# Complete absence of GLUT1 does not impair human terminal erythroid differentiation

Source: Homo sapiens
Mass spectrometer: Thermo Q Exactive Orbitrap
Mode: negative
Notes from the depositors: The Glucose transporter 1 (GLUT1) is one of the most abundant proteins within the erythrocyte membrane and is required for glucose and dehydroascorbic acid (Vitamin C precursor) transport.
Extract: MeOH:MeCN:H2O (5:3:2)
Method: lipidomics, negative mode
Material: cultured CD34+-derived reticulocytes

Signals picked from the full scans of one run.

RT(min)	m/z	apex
2.13	383.280	2.3e4
2.13	876.146	1.9e4
2.13	168.835	1.9e4
2.13	817.158	1.6e4
2.13	227.989	1.6e4
2.13	199.850	1.5e4
2.13	489.190	1.5e4
2.13	223.019	1.3e4
2.14	171.884	1.4e5
2.14	411.242	7.5e4
2.14	423.162	4.3e4
2.14	197.906	4.0e4
2.14	218.876	3.7e4
2.14	483.173	3.4e4
2.14	502.144	3.4e4
2.14	146.873	3.3e4
2.14	426.136	3.2e4
2.14	673.357	2.9e4
2.14	246.895	2.8e4
2.14	152.910	2.4e4
2.14	167.070	2.3e4
2.14	249.892	2.2e4
2.14	257.150	1.9e4
2.14	214.144	1.8e4
2.14	906.569	1.8e4
2.14	146.024	1.8e4
2.14	416.375	1.8e4
2.14	495.139	1.7e4
2.14	153.091	1.7e4
2.14	543.318	1.6e4
2.14	229.108	1.5e4
2.14	165.836	1.3e4
2.14	202.098	1.3e4
2.14	181.086	1.3e4
2.14	141.054	1.2e4
2.15	674.184	5.9e4
2.15	339.139	5.0e4
2.15	173.881	4.8e4
2.15	455.268	4.5e4
2.15	455.338	4.0e4
2.15	804.074	3.9e4
2.15	685.396	2.2e4
2.15	1159.166	1.5e4
2.15	1115.212	1.5e4
2.15	224.129	1.4e4
2.16	678.350	8.5e4
2.16	388.158	3.0e4
2.16	807.512	2.7e4
2.16	679.287	1.9e4
2.16	199.901	1.7e4
2.16	177.967	1.4e4
2.16	315.182	1.2e4
2.16	620.344	1.6e5
2.16	571.289	1.3e5
2.16	305.216	1.2e5
2.16	249.186	6.7e4
2.16	237.113	5.3e4
2.16	145.049	3.7e4
2.16	261.150	3.6e4
2.16	763.485	3.0e4
2.16	496.268	2.9e4
2.16	172.829	1.9e4
2.16	241.144	1.8e4
2.16	277.144	1.6e4
2.17	803.072	6.5e4
2.17	549.344	5.4e4
2.17	431.317	5.3e4
2.17	593.027	5.2e4
2.17	653.369	4.1e4
2.17	552.331	4.0e4
2.17	340.096	1.7e4
2.17	239.140	1.6e4
2.17	208.109	1.4e4
2.17	177.102	1.4e4
2.18	722.406	4.4e4
2.18	479.302	3.7e4
2.18	625.375	3.1e4
2.18	719.459	2.0e4
2.18	198.077	1.5e4
2.19	613.033	5.1e4
2.19	566.310	5.1e4
2.19	507.296	2.4e4
2.19	573.344	2.1e4
2.19	571.327	2.0e4
2.19	225.926	2.4e4
2.19	280.236	2.2e4
2.19	415.270	2.1e4
2.19	403.196	1.8e4
2.19	148.050	1.3e4
2.19	243.124	1.2e4
2.19	234.125	1.2e4
2.20	450.263	1.5e5
2.20	615.296	6.1e4
2.20	732.397	3.7e4
2.20	585.344	3.3e4
2.20	624.316	2.7e4
2.20	341.161	2.4e4
2.20	463.219	2.0e4
2.20	393.228	1.9e4
2.20	229.108	1.3e4
